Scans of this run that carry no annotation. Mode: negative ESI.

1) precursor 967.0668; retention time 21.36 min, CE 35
949.0147, 46; 948.3583, 30; 941.6404, 5; 934.7062, 100; 933.2927, 7; 930.7192, 14; 923.0431, 6; 904.9146, 15; 902.8646, 6; 891.0756, 8; 815.3949, 9; 797.4164, 4; 661.0187, 5; 616.8359, 6; 601.2072, 7; 571.3912, 5; 461.2963, 7; 435.0920, 6; 369.3290, 7; 341.3134, 5; 301.2227, 9; 298.8137, 9

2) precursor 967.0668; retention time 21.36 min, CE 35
949.7963, 92; 948.6943, 100; 935.0713, 54; 934.3683, 11; 932.8480, 4; 931.0670, 4; 924.0062, 9; 923.3043, 10; 905.9872, 29; 904.7839, 24; 887.1215, 17; 865.4023, 4; 803.4009, 5; 799.3544, 4; 660.7274, 4; 613.2110, 6; 600.9002, 4; 589.0125, 4; 513.1678, 4; 435.0092, 6; 301.1134, 17; 299.9409, 8

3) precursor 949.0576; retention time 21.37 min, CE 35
930.7475, 100; 912.8070, 65; 902.8616, 11; 894.7276, 2; 886.8447, 2; 884.9927, 4; 876.8897, 1; 868.9019, 2; 600.9775, 2; 316.9736, 1; 301.1659, 2; 298.9812, 7; 270.9176, 2

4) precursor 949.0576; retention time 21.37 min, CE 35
931.7908, 100; 930.9514, 21; 930.1683, 2; 913.8381, 66; 912.9831, 16; 904.0225, 6; 903.3438, 3; 896.0109, 2; 888.0811, 1; 886.0665, 4; 885.2252, 1; 869.8148, 2; 602.1041, 2; 601.1378, 1; 317.1034, 1; 299.9586, 3; 299.0453, 6; 273.0519, 1; 271.0566, 1

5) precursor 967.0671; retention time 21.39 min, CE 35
948.9314, 100; 948.1002, 15; 946.6198, 5; 934.9138, 70; 934.2560, 33; 922.8769, 8; 907.1332, 10; 905.0105, 15; 886.9445, 31; 828.2023, 5; 787.0735, 10; 737.2139, 4; 661.2349, 5; 636.7971, 3; 629.2510, 11; 610.6432, 4; 461.1685, 18; 351.1000, 6; 313.0367, 7; 302.0815, 8; 299.9594, 3

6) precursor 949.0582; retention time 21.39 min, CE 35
930.7087, 100; 913.4528, 2; 912.7637, 81; 904.9650, 1; 902.9437, 8; 894.7558, 2; 886.9873, 1; 884.8441, 5; 868.9252, 2; 744.8793, 2; 600.9965, 2; 594.9357, 1; 316.9784, 2; 300.8661, 2; 299.0960, 12; 271.1110, 2

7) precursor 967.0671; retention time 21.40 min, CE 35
949.8596, 100; 948.8347, 33; 943.0994, 8; 935.8802, 14; 934.8979, 29; 932.0722, 3; 931.4145, 10; 908.2396, 4; 905.9096, 25; 895.7350, 4; 894.9625, 5; 890.5900, 4; 887.6439, 8; 815.7928, 5; 812.6769, 3; 788.2894, 7; 748.8647, 4; 647.0665, 4; 633.1848, 8; 317.2448, 3; 302.3210, 4; 301.2233, 4

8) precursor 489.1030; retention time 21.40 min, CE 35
470.9734, 3; 343.0851, 70; 337.0596, 29; 325.0588, 100; 319.2328, 11; 306.9944, 3; 289.1309, 2; 281.2738, 1; 245.1467, 2; 192.9776, 4; 191.2345, 1; 173.1281, 10; 168.9914, 53; 163.1201, 14; 155.0587, 2

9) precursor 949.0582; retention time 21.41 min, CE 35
931.9306, 100; 931.0036, 38; 921.9067, 1; 913.8799, 73; 912.9300, 20; 903.9306, 7; 903.0624, 3; 895.8212, 2; 885.8794, 5; 869.8849, 1; 602.1280, 2; 601.0756, 2; 317.0315, 2; 301.0861, 1; 300.1578, 3; 299.0316, 9; 273.0886, 2; 270.9562, 2

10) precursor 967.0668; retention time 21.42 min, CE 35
948.7329, 100; 934.9741, 17; 933.9156, 5; 932.9680, 7; 930.8928, 17; 923.0404, 4; 904.9501, 29; 891.2648, 5; 887.0931, 22; 876.7609, 3; 853.9384, 9; 846.9344, 5; 777.2966, 5; 643.3645, 4; 635.0170, 12; 633.1241, 3; 613.0202, 4; 601.4507, 10; 573.0067, 6; 461.2643, 5; 439.3044, 4

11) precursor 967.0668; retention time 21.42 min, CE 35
949.9207, 97; 948.8603, 100; 934.6830, 45; 931.9000, 17; 924.1038, 5; 923.0873, 7; 905.8629, 29; 904.7649, 10; 859.7127, 11; 829.3619, 6; 822.7541, 6; 815.3464, 13; 769.9573, 7; 720.0689, 5; 689.2282, 5; 635.1859, 4; 624.3188, 4; 576.0720, 8; 407.3086, 3; 317.0100, 7; 301.9734, 4; 300.9821, 13

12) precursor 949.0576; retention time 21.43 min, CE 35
930.7466, 100; 912.9047, 63; 912.2842, 8; 902.8943, 10; 894.4926, 1; 886.9818, 1; 884.7230, 3; 868.9212, 2; 600.9598, 3; 594.8888, 1; 316.9596, 2; 301.0785, 2; 298.9659, 10

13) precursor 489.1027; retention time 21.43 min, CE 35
470.9783, 2; 343.1002, 70; 337.1299, 27; 325.0154, 100; 319.1559, 13; 307.1010, 2; 289.0802, 3; 245.0924, 2; 193.1302, 4; 191.1324, 2; 173.0610, 10; 168.9974, 52; 163.0841, 13; 155.0981, 2

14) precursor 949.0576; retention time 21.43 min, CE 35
931.7838, 100; 931.0309, 42; 921.6957, 2; 913.8373, 76; 913.1987, 31; 903.6600, 12; 895.8038, 3; 887.7708, 2; 885.9348, 3; 869.6104, 1; 761.9182, 1; 745.9781, 1; 602.1113, 2; 601.1165, 1; 316.9554, 1; 301.1552, 2; 300.0136, 5; 299.0094, 8; 271.0537, 2

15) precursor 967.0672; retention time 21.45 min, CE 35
948.8384, 100; 934.9466, 47; 930.7977, 11; 905.5951, 2; 904.9385, 48; 899.3264, 12; 875.9847, 24; 864.6245, 3; 846.8228, 11; 817.0248, 3; 797.3793, 4; 657.8515, 4; 633.2216, 3; 601.1619, 11; 571.0096, 2; 477.0347, 3; 461.0676, 5; 351.0887, 5; 301.1909, 7; 299.3464, 3; 293.2210, 6

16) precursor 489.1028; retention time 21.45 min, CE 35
471.0844, 2; 343.1338, 65; 337.0076, 25; 325.1829, 100; 319.1932, 12; 307.0370, 2; 289.1322, 2; 281.0666, 1; 193.1108, 4; 191.1815, 1; 173.0837, 9; 169.0385, 50; 163.1454, 10; 155.1435, 2

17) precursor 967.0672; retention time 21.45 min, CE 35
950.3870, 5; 949.7229, 100; 948.7121, 35; 936.2643, 16; 935.3416, 9; 934.6792, 31; 923.9231, 5; 922.9374, 6; 914.2429, 6; 907.5525, 7; 905.8718, 24; 904.5170, 4; 787.1893, 11; 736.3207, 5; 711.1328, 4; 633.0598, 15; 595.8808, 7; 583.2727, 4; 531.1722, 8; 301.2629, 5; 283.8592, 4; 270.8424, 4

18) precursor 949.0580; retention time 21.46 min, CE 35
930.7582, 100; 912.8576, 80; 902.9254, 10; 894.7485, 2; 886.9456, 2; 884.9818, 3; 877.0156, 1; 868.8668, 1; 600.8116, 3; 595.0314, 2; 317.0090, 2; 298.9993, 9; 273.1949, 1; 271.1393, 1

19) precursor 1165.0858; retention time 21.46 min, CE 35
1143.6007, 26; 1120.9919, 100; 1088.1155, 25; 1082.4905, 25; 1071.0157, 37; 1012.8210, 20; 999.5992, 22; 993.5054, 18; 984.8143, 52; 950.9677, 22; 933.0886, 31; 918.1394, 29; 782.6031, 38

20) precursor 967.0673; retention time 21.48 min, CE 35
949.4280, 2; 948.7779, 100; 936.0746, 3; 934.8486, 34; 930.6570, 11; 922.8929, 6; 904.8303, 19; 901.6282, 7; 887.3884, 4; 875.9333, 3; 860.3593, 3; 858.1464, 4; 814.9991, 6; 781.4061, 7; 665.3918, 7; 650.9958, 5; 619.0299, 5; 571.4636, 17; 492.7111, 3; 301.0626, 17

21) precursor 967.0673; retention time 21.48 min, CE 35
949.8631, 100; 948.9222, 90; 936.0132, 9; 935.0317, 15; 932.1354, 7; 930.7133, 4; 925.1002, 6; 923.0132, 5; 913.7518, 6; 905.8856, 43; 905.0351, 5; 890.2573, 8; 887.7151, 8; 886.9700, 21; 871.2167, 4; 869.0125, 4; 846.8055, 8; 845.5848, 5; 636.0778, 8; 465.2551, 5; 447.2333, 7; 301.2065, 15

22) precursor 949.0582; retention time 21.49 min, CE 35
930.7460, 100; 930.0817, 7; 912.9130, 69; 912.2764, 8; 902.8811, 8; 894.6678, 1; 886.8695, 2; 884.9590, 5; 868.7537, 2; 744.9465, 1; 601.0277, 4; 595.0995, 1; 317.0319, 2; 301.1008, 1; 299.1077, 9; 270.9458, 2

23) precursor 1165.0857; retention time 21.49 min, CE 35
1146.0972, 25; 1132.7588, 47; 1102.5891, 100; 1093.0557, 33; 1076.2656, 40; 1029.6604, 51; 984.8228, 44; 930.6425, 18; 908.7446, 29

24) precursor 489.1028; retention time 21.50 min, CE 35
471.0500, 2; 343.0594, 67; 337.1450, 25; 325.0301, 100; 319.1153, 11; 307.0113, 2; 289.1823, 2; 245.0570, 1; 193.1082, 3; 173.0844, 10; 168.9807, 48; 163.0137, 13; 155.0573, 2

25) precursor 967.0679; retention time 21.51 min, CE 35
948.7521, 100; 943.7331, 3; 934.8515, 29; 930.5560, 8; 905.0220, 10; 902.9302, 4; 887.2792, 6; 879.5391, 11; 876.8194, 5; 847.2570, 3; 840.8775, 8; 814.8195, 4; 813.9174, 8; 778.5219, 3; 775.5281, 4; 718.9443, 3; 703.0654, 4; 635.0855, 3; 458.9781, 3; 450.2448, 4; 444.0645, 4; 300.9340, 3

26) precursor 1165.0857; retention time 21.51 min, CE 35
1146.7542, 34; 1093.5085, 26; 1087.9634, 85; 1006.8857, 67; 948.8522, 85; 932.5458, 61; 931.4385, 26; 893.3374, 100; 826.7645, 26; 749.7091, 70; 589.3030, 37; 567.2539, 56; 437.1451, 28; 375.1624, 52

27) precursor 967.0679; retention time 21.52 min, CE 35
949.8643, 100; 949.0483, 93; 935.9318, 10; 934.8463, 25; 916.4712, 4; 906.0542, 25; 892.9412, 4; 891.5150, 4; 818.1318, 7; 798.7886, 5; 651.1696, 5; 633.3984, 4; 629.1087, 16; 619.1365, 4; 537.0710, 14; 436.2156, 5; 419.3272, 4; 407.2091, 5; 384.2905, 5; 329.1221, 4; 308.7457, 4; 302.0194, 7

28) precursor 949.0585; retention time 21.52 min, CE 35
931.4246, 1; 930.7009, 100; 912.7285, 68; 902.8032, 6; 894.8918, 2; 886.7167, 2; 884.8178, 4; 868.7767, 2; 601.0715, 2; 595.0662, 1; 317.0883, 2; 300.9420, 1; 299.0626, 9; 271.0127, 1

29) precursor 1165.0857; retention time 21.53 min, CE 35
1146.9014, 41; 1137.0588, 57; 1134.5153, 47; 1133.5535, 51; 1129.2213, 25; 1114.8333, 32; 1102.5081, 55; 1089.2512, 54; 986.3846, 26; 985.0557, 100; 950.9049, 43; 948.9344, 30; 942.5803, 73; 930.5120, 37; 911.3933, 37; 892.9049, 30; 887.0789, 35; 856.2614, 25; 789.2729, 35; 728.3052, 29; 722.1765, 39; 662.9614, 46

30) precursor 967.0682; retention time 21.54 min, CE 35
948.8135, 100; 934.9140, 23; 926.7710, 3; 923.4599, 4; 904.8418, 17; 890.0314, 5; 886.9641, 7; 870.1662, 3; 847.1882, 5; 814.7729, 5; 767.1844, 3; 601.4787, 3; 570.9691, 4; 569.0759, 5; 531.0405, 2; 524.5140, 2; 461.0196, 3; 447.1971, 2; 390.9498, 3; 343.3074, 3; 301.0427, 4; 284.0823, 2

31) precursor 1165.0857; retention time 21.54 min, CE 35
1146.1700, 63; 1136.9464, 15; 1120.3276, 32; 994.8623, 25; 984.9417, 100; 951.1554, 34; 948.7916, 33; 681.6595, 27; 569.0945, 21

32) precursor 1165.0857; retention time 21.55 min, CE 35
1147.8577, 66; 1147.0658, 57; 1129.0759, 24; 1118.8914, 29; 1104.1392, 24; 1102.5658, 67; 1100.9476, 21; 1074.0210, 29; 1071.7731, 27; 1040.2449, 33; 1002.6403, 22; 989.6051, 39; 985.9077, 33; 985.0795, 54; 950.1475, 100; 945.4064, 24; 911.4890, 52; 905.9626, 39; 734.6620, 18; 707.3376, 20; 674.7812, 31; 518.3054, 20

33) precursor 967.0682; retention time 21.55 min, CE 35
949.9355, 100; 949.3320, 36; 948.6785, 16; 944.2654, 9; 940.0422, 15; 935.9062, 12; 934.6910, 34; 905.0079, 8; 879.1445, 7; 877.1368, 18; 733.2590, 6; 727.8415, 10; 710.4695, 8; 636.0469, 18; 633.1913, 8; 599.4671, 8; 595.3091, 7; 583.8358, 5; 433.0778, 10; 302.1216, 6; 301.1086, 13; 299.1484, 6

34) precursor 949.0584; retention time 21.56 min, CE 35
930.8542, 100; 930.1348, 7; 912.8576, 76; 902.8687, 7; 894.7719, 3; 886.8980, 2; 884.8355, 3; 744.8480, 1; 601.0710, 3; 316.9973, 1; 301.0689, 2; 299.0003, 9; 271.1312, 2

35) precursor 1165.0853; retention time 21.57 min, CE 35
1146.5563, 100; 1133.1510, 12; 1128.8508, 14; 1102.7205, 40; 1088.3453, 12; 1084.6931, 33; 1077.1477, 18; 1013.1438, 12; 1012.0260, 11; 1003.0486, 50; 985.1592, 40; 951.0449, 28; 948.7437, 17; 905.1967, 25; 880.9447, 17; 846.0436, 18; 677.5328, 28

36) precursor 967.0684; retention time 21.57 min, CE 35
948.8992, 100; 938.1630, 4; 936.3744, 6; 935.0177, 38; 933.8158, 7; 930.7497, 8; 904.7194, 56; 894.2772, 6; 891.0110, 5; 886.6495, 9; 847.0400, 14; 843.2888, 6; 829.3474, 15; 797.0286, 8; 787.2385, 13; 638.5373, 4; 633.1340, 4; 610.8784, 12; 601.2343, 8; 463.3448, 8; 316.9832, 7; 300.7854, 9

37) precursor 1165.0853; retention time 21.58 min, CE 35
1148.5376, 49; 1147.8496, 47; 1140.6323, 39; 1129.2443, 43; 1117.8513, 60; 1103.5148, 37; 1102.4075, 52; 1068.5756, 35; 1047.9645, 65; 1045.1272, 31; 1022.0631, 45; 1013.0981, 32; 985.0006, 100; 949.7108, 81; 941.2257, 61; 930.7018, 36; 924.5488, 42; 910.2341, 30; 845.3431, 30; 834.9188, 30; 826.9697, 31; 408.2708, 51

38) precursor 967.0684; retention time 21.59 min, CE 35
949.7899, 100; 948.8340, 42; 942.5864, 12; 935.8048, 12; 934.8835, 17; 932.8516, 6; 917.1688, 8; 906.0887, 21; 887.1181, 5; 860.3371, 9; 823.8421, 7; 823.2001, 15; 805.9656, 5; 801.8273, 5; 787.0188, 10; 740.8784, 5; 619.2117, 8; 597.4715, 8; 493.1781, 8; 481.1631, 5; 317.0377, 4; 301.0256, 10

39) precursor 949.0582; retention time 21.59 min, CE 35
930.8818, 100; 930.2082, 9; 920.8114, 1; 912.8607, 76; 902.8483, 8; 894.9255, 3; 884.9819, 3; 876.6934, 1; 868.8023, 2; 601.0056, 3; 317.0135, 2; 299.0260, 9; 273.1129, 1; 270.9977, 2

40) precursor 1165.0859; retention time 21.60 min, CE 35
1146.4221, 44; 1133.5676, 72; 1128.8571, 25; 1120.9072, 22; 1105.4265, 34; 1099.8274, 13; 1076.5049, 36; 1074.5206, 19; 1058.5698, 24; 1049.2075, 24; 1032.9425, 15; 985.2197, 100; 948.8915, 58; 930.5352, 40; 922.8639, 13; 827.3662, 33; 681.1857, 66; 676.3991, 12; 603.2977, 46; 399.1338, 27

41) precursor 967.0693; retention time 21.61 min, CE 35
949.2386, 22; 948.6030, 100; 943.1309, 4; 934.8776, 17; 922.9570, 4; 921.5854, 9; 920.6873, 7; 904.9325, 19; 830.0727, 6; 822.0119, 3; 817.1784, 3; 786.0702, 6; 776.6974, 5; 764.8394, 3; 626.6860, 9; 563.6714, 7; 469.2028, 4; 451.1520, 5; 439.2087, 4; 386.9528, 5; 307.1114, 4; 301.1707, 9

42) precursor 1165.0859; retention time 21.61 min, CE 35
1147.7733, 31; 1128.3163, 20; 1116.9951, 52; 1103.5208, 39; 1081.1173, 25; 1079.1627, 50; 1077.8840, 15; 1068.8633, 16; 1021.0873, 13; 1012.7518, 20; 1006.1346, 35; 1002.2638, 17; 986.5122, 19; 984.9302, 100; 952.1377, 34; 950.8744, 17; 949.7661, 65; 933.8407, 13; 932.3950, 25; 913.9091, 35; 912.9464, 12; 723.3131, 18

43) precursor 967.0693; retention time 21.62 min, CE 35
949.5730, 100; 936.9776, 10; 936.1293, 9; 935.1440, 17; 932.0550, 10; 924.4523, 6; 905.8489, 7; 887.9872, 5; 877.4860, 26; 876.5309, 5; 864.7562, 6; 811.3043, 6; 805.7271, 9; 778.3390, 7; 715.2636, 5; 669.0243, 19; 652.1240, 5; 651.0971, 7; 640.8079, 9; 316.2852, 5; 301.8142, 15; 301.1099, 7

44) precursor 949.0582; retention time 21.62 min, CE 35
930.7747, 100; 912.8112, 59; 902.8242, 6; 894.6968, 2; 884.7520, 3; 868.9628, 1; 601.0607, 3; 317.0211, 2; 300.8324, 1; 299.0900, 7; 271.1299, 1

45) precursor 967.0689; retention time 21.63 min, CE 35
957.9783, 6; 953.5327, 8; 948.7944, 100; 938.8466, 5; 934.9009, 25; 931.2000, 17; 922.4450, 16; 886.8466, 4; 878.9370, 6; 847.2040, 12; 842.9875, 11; 824.1806, 4; 804.9894, 16; 759.0579, 5; 738.0060, 4; 719.0574, 3; 651.3910, 6; 596.2913, 9; 532.0211, 5; 497.3754, 4; 383.0936, 10; 301.2010, 18

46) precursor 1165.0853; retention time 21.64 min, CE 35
1146.4712, 45; 1145.0312, 24; 1120.7905, 40; 1105.8944, 35; 1104.8171, 27; 1102.4961, 46; 1084.5712, 25; 1058.6458, 24; 1012.8665, 41; 990.7776, 73; 984.9689, 28; 977.1716, 36; 948.8926, 68; 931.1694, 100; 924.5160, 21; 918.7787, 33; 913.2853, 74; 827.5067, 28; 796.4608, 42; 741.7157, 27; 615.1422, 18; 493.2816, 34

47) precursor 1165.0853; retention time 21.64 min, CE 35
1148.1486, 18; 1147.2615, 15; 1133.8438, 36; 1125.8185, 36; 1121.4840, 20; 1103.7615, 9; 1093.1646, 24; 1080.7271, 13; 1077.8287, 37; 1068.8031, 100; 1029.4303, 10; 1011.8684, 13; 1006.1327, 26; 984.9180, 27; 977.3896, 22; 951.6263, 10; 914.4283, 25; 912.8843, 10; 871.0197, 10; 853.0092, 27; 711.2269, 9; 553.2469, 8

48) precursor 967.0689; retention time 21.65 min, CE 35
949.9390, 83; 949.2945, 100; 948.4698, 20; 937.6891, 16; 934.8737, 72; 932.1037, 15; 931.4025, 11; 922.3436, 11; 920.9682, 11; 907.0379, 14; 903.8600, 15; 886.2240, 11; 878.8209, 21; 855.7017, 16; 847.0280, 27; 801.4970, 10; 786.2518, 19; 758.9916, 45; 712.1592, 13; 682.9634, 11; 669.2536, 14; 635.2996, 16

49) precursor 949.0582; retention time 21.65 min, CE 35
930.7646, 100; 930.1216, 8; 912.8008, 74; 902.8672, 10; 894.8528, 2; 886.9201, 2; 884.9882, 4; 876.9686, 1; 868.9451, 3; 601.0881, 4; 595.1201, 1; 513.2737, 1; 301.1361, 2; 299.0404, 11; 273.1107, 2; 271.0299, 2

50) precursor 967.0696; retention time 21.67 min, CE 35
948.6890, 100; 934.8510, 10; 923.1441, 7; 922.0921, 2; 904.9746, 6; 890.9909, 6; 886.7291, 3; 881.2275, 4; 877.1423, 8; 876.2499, 3; 867.4767, 6; 747.0992, 3; 630.3050, 6; 598.8043, 6; 514.5418, 3; 420.1487, 5; 407.1288, 3; 313.1513, 3; 301.0774, 10

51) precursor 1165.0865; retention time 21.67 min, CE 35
1146.8882, 53; 1142.5442, 26; 1132.6973, 23; 1084.3790, 56; 1070.8215, 29; 1057.0598, 22; 995.0020, 48; 982.7596, 29; 978.9419, 25; 972.2856, 43; 948.8243, 100; 933.2263, 29; 917.9275, 29; 886.7698, 47; 884.4050, 98; 821.7310, 27; 816.3405, 34; 764.1525, 51; 753.0123, 29; 701.2686, 29; 654.5649, 31; 564.0455, 85

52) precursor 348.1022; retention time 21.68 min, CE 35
304.0432, 82; 207.0102, 100

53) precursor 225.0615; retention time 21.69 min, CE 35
207.0905, 16; 181.1845, 7; 178.9884, 100; 165.0849, 5; 163.1044, 3; 147.1573, 2; 135.1365, 1

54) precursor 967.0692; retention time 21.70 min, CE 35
949.0373, 100; 948.4253, 71; 945.0876, 8; 934.9193, 26; 923.1771, 9; 904.7526, 18; 886.9575, 9; 820.8980, 10; 804.9175, 9; 803.3813, 8; 781.1973, 14; 754.7031, 7; 675.1489, 8; 669.4230, 8; 663.0867, 8; 660.0017, 7; 651.1398, 6; 647.2270, 17; 605.4907, 6; 375.2428, 7; 349.8035, 9; 302.3699, 7

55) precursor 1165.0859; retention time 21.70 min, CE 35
1147.3707, 29; 1146.6750, 100; 1132.8600, 41; 1129.2798, 26; 1121.2096, 9; 1102.3909, 36; 1085.3898, 33; 1075.0012, 12; 1070.5215, 17; 1012.7990, 24; 1006.5745, 9; 948.8005, 44; 934.6749, 10; 912.9673, 11; 889.1627, 8; 869.7343, 9; 845.0367, 12; 816.7532, 15; 653.1288, 9; 633.0657, 12; 525.3284, 11; 515.1962, 29

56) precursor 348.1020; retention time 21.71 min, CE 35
304.0374, 79; 207.1025, 100

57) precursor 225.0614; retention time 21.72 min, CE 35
207.0069, 20; 181.0735, 12; 179.0658, 100; 165.1247, 6; 163.1557, 3; 146.9634, 3

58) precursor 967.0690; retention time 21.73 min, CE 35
948.6694, 100; 934.8859, 39; 930.7103, 11; 928.8582, 5; 923.0833, 8; 912.9372, 8; 910.6254, 5; 904.7326, 38; 886.9086, 5; 846.7048, 6; 823.7538, 12; 815.5297, 7; 807.0616, 6; 798.9724, 5; 785.3760, 6; 736.8825, 6; 651.0610, 7; 647.1806, 5; 633.0155, 5; 615.1136, 6; 479.1764, 10; 301.0424, 20

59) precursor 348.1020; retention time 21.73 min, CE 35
304.0443, 82; 207.0428, 100

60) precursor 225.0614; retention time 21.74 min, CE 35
207.0851, 22; 181.1711, 14; 178.9669, 100; 165.1196, 8; 147.1231, 2; 135.1103, 1; 97.0629, 1

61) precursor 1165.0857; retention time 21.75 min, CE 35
1146.7368, 100; 1120.8069, 51; 1119.8657, 10; 1102.9408, 18; 1076.7024, 10; 1039.0266, 9; 1007.2889, 13; 968.0703, 15; 948.6570, 33; 937.5199, 10; 933.0077, 23; 931.0393, 15; 858.4764, 11; 833.0288, 13; 816.3358, 26; 815.4252, 8; 793.1959, 8; 651.3030, 14; 646.7368, 10; 614.8843, 17; 438.0778, 16; 424.1525, 17

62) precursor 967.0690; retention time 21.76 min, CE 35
948.8261, 100; 947.5774, 5; 935.0095, 13; 934.0300, 11; 930.8203, 7; 904.9365, 14; 891.1214, 5; 877.0778, 4; 827.1003, 4; 814.8013, 3; 741.2404, 4; 740.0882, 8; 706.0976, 4; 650.8744, 4; 645.2703, 2; 589.1451, 3; 587.0532, 4; 563.3007, 2; 399.0282, 6; 351.3057, 8; 315.1124, 4; 303.1116, 8

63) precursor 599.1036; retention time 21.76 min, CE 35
581.0625, 1; 555.0320, 3; 537.1390, 5; 447.0881, 100; 435.0823, 10; 429.1068, 70; 357.1407, 3; 327.1833, 6; 313.1911, 2; 309.1627, 6; 285.1021, 3; 257.2175, 1

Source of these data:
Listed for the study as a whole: Jatropha curcas, blank sample
Instrument: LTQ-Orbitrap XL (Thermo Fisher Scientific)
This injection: isolate: KDRI2022_SE15_JC0001; tissue: fruit; dev stage: stage 1 (female flower-buds); organism: Jatropha curcas
Dataset: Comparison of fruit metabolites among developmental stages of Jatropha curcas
